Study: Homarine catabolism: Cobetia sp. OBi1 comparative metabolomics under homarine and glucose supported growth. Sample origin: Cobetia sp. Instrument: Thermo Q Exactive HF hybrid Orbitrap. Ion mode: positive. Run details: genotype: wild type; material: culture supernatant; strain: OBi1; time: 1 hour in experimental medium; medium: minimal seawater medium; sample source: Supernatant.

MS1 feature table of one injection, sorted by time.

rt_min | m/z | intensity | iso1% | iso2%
9.79 | 229.119 | 2.5e4 | - | -
9.79 | 162.103 | 1.9e4 | - | -
9.81 | 92.071 | 2.9e4 | - | -
9.81 | 167.093 | 1.9e4 | - | -
9.82 | 152.029 | 1.2e5 | - | -
9.82 | 174.011 | 9.0e4 | - | -
9.82 | 148.040 | 1.9e4 | - | -
9.84 | 60.058 | 1.5e5 | - | -
9.84 | 205.061 | 4.4e4 | - | -
9.84 | 240.105 | 2.6e4 | - | -
9.84 | 390.128 | 2.4e4 | - | -
9.84 | 150.103 | 2.1e4 | - | -
9.84 | 153.091 | 1.9e4 | - | -
9.84 | 147.074 | 1.8e4 | - | -
9.85 | 187.145 | 8.9e4 | - | -
9.85 | 238.108 | 2.9e4 | - | -
9.85 | 160.134 | 2.2e4 | - | -
9.85 | 248.150 | 2.1e4 | - | -
9.87 | 181.011 | 2.8e4 | - | -
9.87 | 172.097 | 2.0e4 | - | -
9.87 | 270.016 | 2.0e4 | - | -
9.87 | 241.060 | 1.9e4 | - | -
9.89 | 721.508 | 2.0e4 | - | -
9.92 | 125.083 | 1.1e5 | - | -
9.92 | 106.075 | 2.0e4 | - | -
9.92 | 166.087 | 1.8e4 | - | -
9.93 | 108.053 | 2.5e4 | - | -
9.93 | 196.061 | 2.4e4 | - | -
9.93 | 126.092 | 2.3e4 | - | -
9.93 | 317.008 | 2.2e4 | - | -
9.93 | 179.990 | 1.8e4 | - | -
9.93 | 147.081 | 1.8e4 | - | -
9.95 | 206.103 | 3.4e4 | - | -
9.95 | 154.087 | 2.2e4 | - | -
9.96 | 120.056 | 2.2e4 | - | -
9.96 | 182.049 | 2.2e4 | - | -
9.96 | 295.026 | 2.0e4 | - | -
9.96 | 247.166 | 1.8e4 | - | -
9.98 | 105.045 | 6.2e4 | - | -
9.98 | 137.071 | 2.0e4 | - | -
9.99 | 131.163 | 5.2e4 | - | -
9.99 | 167.107 | 2.0e4 | - | -
10.01 | 140.035 | 2.9e4 | - | -
10.01 | 227.823 | 1.9e4 | - | -
10.01 | 145.986 | 1.8e4 | - | -
10.03 | 172.153 | 2.1e4 | - | -
10.04 | 84.045 | 2.6e4 | - | -
10.04 | 294.973 | 1.8e4 | - | -
10.06 | 240.104 | 3.4e4 | - | -
10.06 | 183.018 | 3.1e4 | - | -
10.06 | 151.087 | 2.2e4 | - | -
10.06 | 85.052 | 1.9e4 | - | -
10.07 | 181.011 | 3.3e4 | - | -
10.07 | 170.045 | 2.2e4 | - | -
10.07 | 184.002 | 2.0e4 | - | -
10.07 | 141.114 | 2.0e4 | - | -
10.09 | 117.960 | 2.3e4 | - | -
10.09 | 197.056 | 2.3e4 | - | -
10.09 | 151.098 | 2.2e4 | - | -
10.09 | 84.082 | 1.8e4 | - | -
10.10 | 118.087 | 1.6e5 | - | -
10.10 | 117.103 | 2.0e4 | - | -
10.10 | 209.154 | 1.8e4 | - | -
10.12 | 147.081 | 1.9e4 | - | -
10.12 | 148.112 | 1.8e4 | - | -
10.13 | 205.069 | 7.8e4 | - | -
10.13 | 243.071 | 2.1e4 | - | -
10.13 | 371.328 | 2.0e4 | - | -
10.15 | 128.071 | 3.7e4 | - | -
10.15 | 285.168 | 2.1e4 | - | -
10.15 | 234.134 | 2.1e4 | - | -
10.15 | 127.062 | 2.1e4 | - | -
10.15 | 366.374 | 2.0e4 | - | -
10.15 | 122.061 | 1.9e4 | - | -
10.15 | 100.051 | 1.8e4 | - | -
10.15 | 140.107 | 1.8e4 | - | -
10.16 | 112.040 | 2.7e4 | - | -
10.16 | 172.097 | 2.0e4 | - | -
10.16 | 721.507 | 1.8e4 | - | -
10.18 | 146.082 | 1.4e5 | - | -
10.18 | 134.082 | 1.2e5 | - | -
10.18 | 345.888 | 2.8e4 | - | -
10.20 | 140.037 | 2.4e4 | - | -
10.20 | 160.097 | 1.8e4 | - | -
10.21 | 224.946 | 1.9e4 | - | -
10.23 | 142.080 | 2.9e4 | - | -
10.23 | 338.057 | 2.5e4 | - | -
10.23 | 140.022 | 2.0e4 | - | -
10.23 | 135.077 | 1.9e4 | - | -
10.24 | 214.984 | 1.3e5 | - | -
10.24 | 204.124 | 8.0e4 | - | -
10.24 | 215.103 | 2.2e4 | - | -
10.24 | 196.995 | 2.1e4 | - | -
10.24 | 148.040 | 1.9e4 | - | -
10.24 | 106.075 | 1.8e4 | - | -
10.26 | 60.058 | 1.5e5 | - | -
10.26 | 219.048 | 3.0e4 | - | -
10.26 | 138.103 | 2.0e4 | - | -
10.28 | 119.061 | 2.6e4 | - | -
10.28 | 680.481 | 2.4e4 | - | -
